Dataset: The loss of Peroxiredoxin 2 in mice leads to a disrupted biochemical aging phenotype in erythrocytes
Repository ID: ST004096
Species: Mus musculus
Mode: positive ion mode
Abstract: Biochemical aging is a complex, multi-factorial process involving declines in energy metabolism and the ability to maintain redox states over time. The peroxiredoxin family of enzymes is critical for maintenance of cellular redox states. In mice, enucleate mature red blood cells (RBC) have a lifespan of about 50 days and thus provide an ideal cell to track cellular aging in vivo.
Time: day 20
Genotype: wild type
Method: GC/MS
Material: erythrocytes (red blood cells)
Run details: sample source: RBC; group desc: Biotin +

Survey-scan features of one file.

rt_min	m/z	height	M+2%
7.42	209.1	7.1e4	-
7.44	76.2	7.1e4	-
7.45	133.0	1.0e5	-
7.45	146.3	7.5e4	-
7.46	206.5	1.9e5	-
7.48	72.3	1.0e5	-
7.48	206.4	9.9e4	-
7.48	118.1	8.1e4	-
7.49	205.6	7.1e4	-
7.50	96.1	6.3e4	-
7.50	208.1	1.7e5	-
7.50	241.3	6.0e4	-
7.51	74.1	8.1e4	-
7.51	192.1	6.0e4	-
7.53	209.2	6.3e4	-
7.53	191.1	6.2e4	-
7.54	192.2	6.3e4	-
7.55	146.3	8.7e4	-
7.60	146.4	1.2e5	-
7.60	76.0	8.0e4	-
7.60	66.0	6.0e4	-
7.61	206.5	1.4e5	-
7.61	131.1	6.2e4	-
7.64	73.2	2.6e5	-
7.65	149.2	6.7e4	-
7.66	192.1	8.1e4	-
7.66	208.1	1.6e5	-
7.66	191.0	7.2e4	-
7.67	74.2	1.2e5	-
7.67	146.3	1.5e5	-
7.67	148.0	1.2e5	-
7.67	230.2	9.3e4	-
7.67	133.1	8.3e4	-
7.67	188.2	7.8e4	-
7.67	193.2	6.6e4	-
7.68	72.1	1.2e5	-
7.68	162.9	1.5e5	-
7.68	66.0	6.6e4	-
7.69	77.2	1.4e5	-
7.69	163.2	1.2e5	-
7.69	77.0	1.5e5	-
7.72	281.1	1.8e5	-
7.74	71.8	7.1e4	-
7.75	72.1	2.6e5	-
7.75	124.1	1.1e5	-
7.75	58.2	9.1e4	-
7.75	86.0	6.7e4	-
7.75	71.1	2.4e5	-
7.75	56.2	6.2e4	-
7.75	70.1	6.0e4	-
7.76	281.1	2.5e5	25
7.77	209.1	6.8e4	-
7.77	140.2	7.3e4	-
7.81	206.1	6.1e4	-
7.82	132.7	8.0e4	-
7.83	106.2	9.6e4	-
7.83	103.4	7.1e4	-
7.83	191.3	2.1e5	-
7.83	133.2	2.1e5	-
7.83	104.1	1.6e5	-
7.83	55.1	1.4e5	-
7.83	79.2	1.0e5	-
7.83	51.2	9.7e4	-
7.83	119.1	8.4e4	-
7.83	115.2	6.8e4	-
7.83	353.2	6.2e4	-
7.83	70.2	6.0e4	-
7.84	89.2	1.5e5	-
7.84	168.1	1.5e5	-
7.84	283.2	1.2e5	-
7.84	285.2	1.1e5	-
7.84	69.0	1.1e5	-
7.84	206.2	1.0e5	-
7.84	146.1	9.8e4	-
7.84	50.7	8.9e4	-
7.84	55.8	8.3e4	-
7.84	76.0	8.3e4	-
7.84	189.1	8.2e4	-
7.84	117.1	8.1e4	-
7.84	58.1	6.7e4	-
7.84	134.2	6.6e4	-
7.84	282.1	2.4e5	-
7.84	56.4	1.2e5	-
7.84	264.9	1.2e5	-
7.84	280.2	8.9e4	-
7.84	221.1	8.4e4	-
7.84	96.1	7.0e4	-
7.84	100.1	6.1e4	-
7.84	151.2	5.9e4	-
7.85	72.2	1.4e5	-
7.85	120.1	9.2e4	-
7.85	211.2	6.6e4	-
7.85	193.2	6.6e4	-
7.86	209.0	6.1e4	-
7.87	170.3	1.2e5	-
7.87	205.5	8.0e4	-
7.88	190.9	7.0e4	-
7.89	145.7	8.4e4	-
7.89	245.2	7.2e4	-
7.89	233.3	1.1e5	-
7.89	55.2	7.6e4	-
7.89	66.1	6.7e4	-
7.93	146.5	6.2e4	-
7.94	206.6	1.5e5	-
7.94	77.4	8.4e4	-
7.97	209.2	6.5e4	-
7.97	281.2	9.6e4	-
7.98	95.9	6.8e4	-
7.99	206.1	6.1e4	-
8.00	209.1	6.6e4	-
8.03	148.1	8.8e4	-
8.04	190.8	6.9e4	-
8.07	208.1	1.3e5	-
8.07	146.4	8.3e4	-
8.08	193.5	1.6e5	-
8.08	133.1	1.4e5	-
8.08	76.1	1.2e5	-
8.08	71.1	7.3e4	-
8.08	191.2	7.0e4	-
8.08	180.2	2.3e5	-
8.08	193.1	2.0e5	-
8.08	271.3	1.2e5	-
8.08	103.1	1.0e5	-
8.08	192.1	9.7e4	-
8.08	58.2	8.7e4	-
8.08	59.2	7.5e4	-
8.08	104.2	7.2e4	-
8.08	124.1	6.8e4	-
8.08	117.0	6.7e4	-
8.08	78.0	6.6e4	-
8.08	190.4	6.1e4	-
8.09	146.0	6.2e4	-
8.10	132.8	7.6e4	-
8.10	209.1	1.1e5	-
8.11	69.0	7.3e4	-
8.12	218.2	1.2e5	-
8.12	100.1	8.6e4	-
8.12	188.2	6.6e4	-
8.13	149.0	7.4e4	-
8.13	217.7	6.8e4	-
8.14	209.0	6.6e4	-
8.15	71.2	7.4e4	-
8.15	145.5	6.8e4	-
8.15	170.1	6.5e4	-
8.15	258.3	2.3e5	17
8.15	148.1	1.9e5	-
8.15	153.9	9.7e4	-
8.15	132.9	9.6e4	-
8.15	281.1	9.3e4	-
8.15	76.1	6.2e4	-
8.16	146.3	1.3e5	-
8.16	59.1	9.8e4	-
8.16	231.1	9.6e4	-
8.16	131.1	9.5e4	-
8.16	149.2	9.4e4	-
8.16	121.7	8.7e4	-
8.16	229.4	6.9e4	-
8.16	57.2	6.7e4	-
8.16	112.2	6.1e4	-
8.16	86.2	6.0e4	-
8.16	154.9	2.3e5	-
8.16	72.2	2.0e5	-
8.16	58.2	8.3e4	-
8.17	55.2	7.0e4	-
8.17	209.2	7.7e4	-
8.20	191.1	6.1e4	-
8.21	69.0	7.4e4	-
8.22	146.7	1.7e5	-
8.22	198.0	6.1e4	-
8.22	314.2	1.3e5	-
8.23	133.1	6.3e4	-
8.24	117.0	6.3e4	-
8.26	96.1	6.1e4	-
8.27	76.2	7.7e4	-
8.29	72.5	1.4e5	-
8.29	221.2	1.1e5	-
8.30	145.4	6.6e4	-
8.30	263.2	1.5e5	-
8.31	191.1	6.1e4	-
8.32	206.3	9.9e4	-
8.32	147.9	6.9e4	-
8.33	96.2	6.9e4	-
8.34	191.1	6.7e4	-
8.35	96.0	8.9e4	-
8.35	146.1	7.2e4	-
8.35	209.1	7.3e4	-
8.37	206.5	1.2e5	-
8.38	96.2	9.1e4	-
8.38	205.9	7.3e4	-
8.39	115.1	1.9e5	-
8.39	100.2	1.2e5	23
8.39	329.2	7.8e4	-
8.39	58.3	6.7e4	-
8.40	146.3	7.7e4	-
8.40	74.1	7.6e4	-
8.42	69.0	7.2e4	-
8.42	192.3	6.0e4	-
8.43	72.1	8.5e4	-
8.43	206.2	7.7e4	-
8.44	191.1	6.5e4	-
